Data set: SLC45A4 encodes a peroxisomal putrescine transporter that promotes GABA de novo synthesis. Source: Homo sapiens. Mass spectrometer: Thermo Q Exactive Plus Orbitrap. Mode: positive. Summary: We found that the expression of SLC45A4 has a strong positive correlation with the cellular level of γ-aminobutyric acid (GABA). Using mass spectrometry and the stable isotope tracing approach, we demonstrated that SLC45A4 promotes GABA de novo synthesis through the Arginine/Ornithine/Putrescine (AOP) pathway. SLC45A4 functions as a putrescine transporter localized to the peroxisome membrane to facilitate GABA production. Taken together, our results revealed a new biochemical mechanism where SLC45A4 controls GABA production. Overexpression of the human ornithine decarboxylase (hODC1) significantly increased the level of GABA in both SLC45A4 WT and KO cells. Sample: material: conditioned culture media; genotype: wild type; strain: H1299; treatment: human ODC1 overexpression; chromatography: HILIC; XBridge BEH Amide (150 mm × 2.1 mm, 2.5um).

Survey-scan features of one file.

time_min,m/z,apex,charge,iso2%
1.53,75.045,1.2e5,-,-
1.53,252.171,5.5e4,-,-
1.53,569.333,5.3e4,-,-
1.53,241.061,4.3e4,-,-
1.54,301.205,7.9e4,-,-
1.54,203.934,6.7e4,-,-
1.54,723.513,5.5e4,-,-
1.54,312.165,5.3e4,-,-
1.56,402.211,4.7e4,-,-
1.57,127.123,7.5e4,-,-
1.57,169.127,5.1e4,-,-
1.59,282.155,5.2e4,-,-
1.60,143.118,6.1e4,-,-
1.62,224.980,4.4e4,-,-
1.62,256.014,1.6e5,-,-
1.62,612.960,9.8e4,-,-
1.62,163.112,5.9e4,-,-
1.62,126.066,4.6e4,-,-
1.62,197.122,4.4e4,-,-
1.63,610.932,1.1e5,-,-
1.63,120.056,4.4e4,-,-
1.64,591.938,1.1e5,-,-
1.64,254.124,5.1e4,-,-
1.64,647.459,4.9e4,-,-
1.64,228.019,4.6e4,-,-
1.65,74.061,7.2e4,-,-
1.67,668.822,8.5e4,-,-
1.67,587.928,7.6e4,-,-
1.67,313.257,7.5e4,-,-
1.67,335.182,7.3e4,-,-
1.67,526.911,5.0e4,-,-
1.67,158.097,4.5e4,-,-
1.68,205.144,5.3e4,-,-
1.68,218.007,4.4e4,-,-
1.70,401.207,1.6e5,-,-
1.70,583.933,5.6e4,1,-
1.70,631.965,5.0e4,-,-
1.70,550.629,4.8e4,-,-
1.70,616.917,4.4e4,-,-
1.70,612.940,2.5e5,1,-
1.70,586.964,1.9e5,1,-
1.70,593.938,1.8e5,-,-
1.70,567.942,1.8e5,-,-
1.70,573.912,1.7e5,-,-
1.70,591.888,1.4e5,-,-
1.70,574.913,1.2e5,-,-
1.70,577.872,1.0e5,-,-
1.70,509.884,1.0e5,-,-
1.70,600.922,9.3e4,-,-
1.70,556.886,8.4e4,-,-
1.70,533.888,7.0e4,-,-
1.70,685.849,7.0e4,-,-
1.70,392.288,4.5e4,-,-
1.71,550.915,2.4e5,1,-
1.71,540.890,1.7e5,1,-
1.71,478.860,1.6e5,1,-
1.71,617.887,1.3e5,-,-
1.71,512.896,1.1e5,-,-
1.71,586.932,1.0e5,-,-
1.72,179.118,4.4e4,-,-
1.73,342.239,5.4e4,-,-
1.73,247.885,5.5e4,-,-
1.73,581.916,4.6e4,-,-
1.75,657.944,8.1e4,-,-
1.75,495.869,9.3e4,-,-
1.75,564.890,4.8e4,-,-
1.79,182.978,1.8e5,-,-
1.80,482.406,5.9e4,-,-
1.81,264.061,1.2e5,-,-
1.81,595.915,1.2e5,1,-
1.81,438.379,8.6e4,-,-
1.81,583.896,6.2e4,-,-
1.81,368.265,5.7e4,-,-
1.81,468.390,4.6e4,-,-
1.81,316.126,4.4e4,-,-
1.82,616.917,4.5e4,-,-
1.83,302.196,4.8e4,-,-
1.83,269.016,1.2e5,-,-
1.84,366.140,4.5e4,-,-
1.84,230.989,1.1e5,-,-
1.84,129.019,7.3e4,-,-
1.86,192.138,6.1e4,-,-
1.87,254.005,1.3e5,-,-
1.87,247.034,1.3e5,-,-
1.87,301.056,4.5e4,-,-
1.88,267.172,5.7e4,-,-
1.89,385.091,2.5e5,-,-
1.89,384.208,2.2e5,-,-
1.89,249.050,2.0e5,-,-
1.89,287.100,1.4e5,-,-
1.89,278.132,7.5e4,-,-
1.89,240.196,5.3e4,-,-
1.89,338.108,4.9e4,-,-
1.89,292.055,4.8e4,-,-
1.89,193.108,4.5e4,-,-
1.89,183.102,4.5e4,-,-
1.90,194.154,1.2e5,-,-
1.90,350.327,6.9e4,-,-
1.90,512.896,6.8e4,-,-
1.90,275.278,6.1e4,-,-
1.90,556.886,6.0e4,-,-
1.90,324.275,5.4e4,-,-
1.90,533.888,5.3e4,-,-
1.90,207.124,5.2e4,-,-
1.90,577.871,5.2e4,-,-
1.90,452.395,4.9e4,-,-
1.90,599.915,4.4e4,-,-
1.90,365.136,2.1e5,-,-
1.90,406.280,1.9e5,-,-
1.90,232.023,9.6e4,-,-
1.90,284.186,8.8e4,-,-
1.90,394.353,7.7e4,-,-
1.90,293.196,6.5e4,-,-
1.90,399.178,5.6e4,-,-
1.90,226.056,5.2e4,-,-
1.90,252.181,5.1e4,-,-
1.90,408.369,4.6e4,-,-
1.91,296.100,1.5e5,-,-
1.91,368.425,1.3e5,1,-
1.91,326.254,1.1e5,-,-
1.91,369.223,9.5e4,-,-
1.91,238.180,8.9e4,-,-
1.91,310.222,8.1e4,-,-
1.91,392.265,5.8e4,-,-
1.91,115.076,5.7e4,-,-
1.91,237.169,5.6e4,-,-
1.91,207.149,4.8e4,-,-
1.91,393.298,4.3e4,-,-
1.91,281.171,1.5e5,-,-
1.91,304.300,1.2e5,-,-
1.91,259.105,1.1e5,-,-
1.91,243.083,8.1e4,-,-
1.91,289.293,8.0e4,-,-
1.91,268.212,5.6e4,-,-
1.91,312.363,5.5e4,-,-
1.91,336.311,4.9e4,-,-
1.91,324.202,4.8e4,-,-
1.91,123.081,4.7e4,-,-
1.92,308.280,1.5e5,-,-
1.92,239.089,6.8e4,-,-
1.92,326.217,5.8e4,-,-
1.92,209.173,8.0e4,-,-
1.92,228.196,5.8e4,-,-
1.92,488.395,5.8e4,-,-
1.92,316.321,5.5e4,-,-
1.92,267.195,4.8e4,-,-
1.92,370.244,4.6e4,-,-
1.93,131.118,1.2e5,-,-
1.93,402.117,1.2e5,-,-
1.93,242.284,9.9e4,-,-
1.93,279.074,8.5e4,-,-
1.93,291.253,5.5e4,-,-
1.93,247.227,4.6e4,-,-
1.94,237.144,1.1e5,-,-
1.94,117.091,8.5e4,-,-
1.94,194.147,8.2e4,-,-
1.94,270.074,7.9e4,-,-
1.94,199.073,6.8e4,-,-
1.94,195.149,6.6e4,-,-
1.94,264.253,4.6e4,-,-
1.94,256.155,4.6e4,-,-
1.94,325.197,1.1e5,-,-
1.94,185.081,8.8e4,-,-
1.94,203.092,8.1e4,-,-
1.94,161.046,7.3e4,-,-
1.94,101.060,6.8e4,-,-
1.94,306.264,5.5e4,-,-
1.94,238.165,5.5e4,-,-
1.94,204.102,5.0e4,-,-
1.94,256.264,4.6e4,-,-
1.94,386.074,4.6e4,-,-
1.94,322.259,4.5e4,-,-
1.95,284.331,2.0e5,1,-
1.95,259.154,1.9e5,-,-
1.95,309.227,1.2e5,-,-
1.95,157.050,9.9e4,-,-
1.95,243.064,9.7e4,-,-
1.95,363.228,8.1e4,-,-
1.95,270.279,7.2e4,-,-
1.95,210.041,6.3e4,-,-
1.95,220.118,6.2e4,-,-
1.95,266.175,5.9e4,-,-
1.95,130.061,5.1e4,-,-
1.95,386.094,4.8e4,-,-
1.95,284.295,4.4e4,-,-
1.95,103.087,1.6e5,-,-
1.95,301.212,7.7e4,-,-
1.95,179.128,7.6e4,-,-
1.95,264.144,7.4e4,-,-
1.95,172.097,6.9e4,-,-
1.95,191.128,4.7e4,-,-
1.96,214.253,2.1e5,-,-
1.96,304.285,1.9e5,-,-
1.96,246.243,1.3e5,-,-
1.96,322.186,7.8e4,-,-
1.96,237.159,6.1e4,-,-
1.97,192.123,1.3e5,-,-
1.97,206.067,1.0e5,-,-
1.97,198.149,6.7e4,-,-
1.97,175.108,6.0e4,-,-
1.97,194.998,1.5e5,-,-
1.97,209.013,8.6e4,-,-
1.97,339.337,7.6e4,-,-
1.97,179.118,7.0e4,-,-
1.97,181.134,6.0e4,-,-
1.97,210.185,5.8e4,-,-
1.97,241.095,5.7e4,-,-
1.97,241.116,5.6e4,-,-
1.97,127.062,4.5e4,-,-
1.98,148.097,1.9e5,-,-
1.98,290.269,1.9e5,-,-
1.98,139.123,1.8e5,-,-
1.98,195.113,1.6e5,-,-
1.98,294.207,1.2e5,-,-
1.98,327.141,9.0e4,-,-
1.98,168.138,6.9e4,-,-
1.98,244.227,6.0e4,-,-
1.98,207.018,2.0e5,-,-
1.98,152.107,1.9e5,-,-
1.98,741.480,1.6e5,2,-
1.98,230.140,1.4e5,-,-
1.98,178.986,1.4e5,-,-
1.98,267.180,1.3e5,-,-
1.98,226.034,1.3e5,-,-
1.98,182.118,1.3e5,-,-
1.98,221.078,1.2e5,-,-
1.98,214.984,1.1e5,-,-
1.98,258.279,1.1e5,-,-
1.98,124.076,1.0e5,-,-
1.98,191.092,9.3e4,-,-
1.98,166.098,8.9e4,-,-
1.98,494.324,8.8e4,-,-
1.98,282.191,7.8e4,-,-
1.98,198.185,7.5e4,-,-
1.98,272.295,7.4e4,-,-
1.98,302.090,7.0e4,-,-
1.98,146.060,6.8e4,-,-
1.98,209.139,6.7e4,-,-
1.98,209.129,6.3e4,-,-
1.98,253.191,6.0e4,-,-
1.99,200.201,2.5e5,-,-
1.99,270.155,2.5e5,-,-
1.99,158.190,2.3e5,-,-
1.99,358.208,2.3e5,-,-
1.99,160.043,2.1e5,-,-
1.99,460.312,2.1e5,-,-
1.99,219.174,1.9e5,-,-
1.99,172.206,1.8e5,-,-
1.99,544.340,1.8e5,-,-
1.99,395.239,1.7e5,-,-
1.99,200.237,1.7e5,-,-
1.99,231.084,1.6e5,-,-
1.99,237.196,1.6e5,-,-
1.99,675.440,1.5e5,2,-
1.99,201.196,1.5e5,-,-
1.99,696.438,1.5e5,-,-
1.99,207.144,1.5e5,-,-
1.99,328.212,1.2e5,-,-
1.99,653.425,1.1e5,2,-
1.99,327.201,1.1e5,-,-
1.99,144.175,1.1e5,-,-
1.99,170.118,1.1e5,-,-
1.99,84.056,1.0e5,-,-
1.99,223.154,1.0e5,-,-
1.99,182.081,1.0e5,-,-
1.99,291.116,9.8e4,-,-
1.99,110.060,9.7e4,-,-
1.99,299.149,9.1e4,-,-
1.99,253.128,7.6e4,-,-
1.99,112.112,7.5e4,-,-
1.99,252.207,6.8e4,-,-
1.99,282.207,6.5e4,-,-
1.99,343.296,6.3e4,-,-
1.99,139.087,6.3e4,-,-
1.99,711.468,5.6e4,-,-
1.99,472.276,2.6e5,1,-
1.99,335.106,2.4e5,-,-
1.99,297.218,2.2e5,-,-
1.99,504.338,2.2e5,-,-
1.99,209.103,2.0e5,-,-
1.99,548.364,1.9e5,-,-
1.99,402.234,1.8e5,-,-
1.99,697.454,1.8e5,2,-
1.99,443.273,1.8e5,-,-
1.99,416.286,1.7e5,-,-
1.99,703.575,1.7e5,1,-
1.99,226.129,1.6e5,-,-
1.99,636.417,1.6e5,-,-
1.99,592.391,1.6e5,-,-
1.99,437.291,1.6e5,2,-
1.99,349.122,1.4e5,-,-
1.99,401.262,1.4e5,-,-
1.99,321.131,1.3e5,-,-
1.99,357.236,1.2e5,-,-
1.99,155.118,1.2e5,-,-
1.99,446.260,1.2e5,-,-
1.99,355.233,1.1e5,-,-
1.99,760.585,1.1e5,1,-
1.99,174.149,1.1e5,-,-
1.99,126.066,1.0e5,-,-
1.99,168.102,1.0e5,-,-
1.99,740.465,9.8e4,-,-
1.99,393.265,9.7e4,-,-
1.99,423.275,9.6e4,-,-
1.99,263.121,9.4e4,-,-
1.99,546.437,9.3e4,-,-
1.99,481.317,8.8e4,-,-
1.99,326.196,8.8e4,-,-
1.99,167.118,8.7e4,-,-
1.99,724.470,8.3e4,-,-
1.99,176.071,8.2e4,-,-
1.99,150.055,8.0e4,-,-
1.99,403.101,7.7e4,-,-
1.99,546.354,7.5e4,-,-
1.99,445.288,7.3e4,-,-
1.99,141.102,7.3e4,-,-
1.99,289.162,6.6e4,-,-
1.99,156.102,6.5e4,-,-
1.99,355.221,6.4e4,-,-
1.99,525.345,6.3e4,-,-
1.99,301.285,5.9e4,-,-
1.99,251.176,5.8e4,-,-
1.99,319.137,5.3e4,-,-
1.99,184.133,5.2e4,-,-
1.99,280.191,5.2e4,-,-
1.99,236.165,5.1e4,-,-
1.99,180.982,5.0e4,-,-
2.00,261.131,2.6e5,-,-
2.00,692.406,2.6e5,1,-
2.00,377.233,2.2e5,2,-
2.00,421.260,2.1e5,2,-
2.00,428.249,2.0e5,-,-
2.00,719.466,1.7e5,2,-
2.00,736.433,1.7e5,-,-
2.00,415.278,1.3e5,-,-
2.00,157.170,1.3e5,-,-
2.00,296.171,1.3e5,-,-
2.00,275.110,1.3e5,-,-
2.00,459.304,1.3e5,-,-
2.00,305.158,1.3e5,-,-
2.00,184.003,1.2e5,-,-
2.00,490.374,1.2e5,-,-
2.00,368.254,1.2e5,-,-
2.00,680.443,1.2e5,-,-
2.00,785.505,1.1e5,2,-
2.00,631.414,1.1e5,2,-
2.00,235.118,1.0e5,-,-
2.00,465.286,1.0e5,-,-
2.00,308.185,9.4e4,-,-
2.00,780.459,8.5e4,-,-
2.00,490.286,8.2e4,-,-
2.00,372.259,8.2e4,-,-
2.00,439.266,7.6e4,-,-
2.00,357.087,7.6e4,-,-
2.00,82.053,7.0e4,-,-
2.00,413.250,6.9e4,-,-
2.00,332.183,6.8e4,-,-
2.00,153.103,6.7e4,-,-
2.00,379.751,6.7e4,-,-
2.00,182.191,6.6e4,-,-
2.00,185.129,6.3e4,-,-
2.00,155.154,6.2e4,-,-
2.00,211.181,6.0e4,-,-
2.00,503.330,5.9e4,-,-
2.00,126.092,5.5e4,-,-
2.00,138.066,5.3e4,-,-
2.01,763.492,1.7e5,2,-
2.01,225.030,1.5e5,-,-
2.01,384.223,1.1e5,-,-
2.01,807.519,9.9e4,2,-
2.01,227.176,8.9e4,-,-
2.01,347.083,7.7e4,-,-
2.01,340.197,7.2e4,-,-
2.01,177.112,6.0e4,-,-
2.01,163.100,7.1e4,-,-
2.01,443.775,6.6e4,-,-
2.02,185.165,8.4e4,-,-
2.02,353.091,5.4e4,-,-
2.02,107.967,1.9e5,-,-
2.02,243.002,1.0e5,-,-
2.02,243.083,5.4e4,-,-
2.03,201.976,1.7e5,-,-
2.03,257.100,1.1e5,-,-
2.03,172.058,9.2e4,-,-
2.03,203.971,6.5e4,-,-
2.03,138.055,6.2e4,-,-
2.03,177.038,5.3e4,-,-
2.03,226.180,1.7e5,-,-
2.03,218.108,5.3e4,-,-
2.04,74.061,4.9e4,-,-
2.05,169.127,4.7e4,-,-
2.06,176.140,2.1e5,-,-
2.06,244.191,1.2e5,-,-
2.06,325.103,7.0e4,-,-
2.07,139.018,4.9e4,-,-
2.07,250.058,4.6e4,-,-
2.08,146.081,5.0e4,-,-
2.08,225.072,9.9e4,-,-
2.08,185.021,8.2e4,-,-
2.09,574.912,1.5e5,-,-
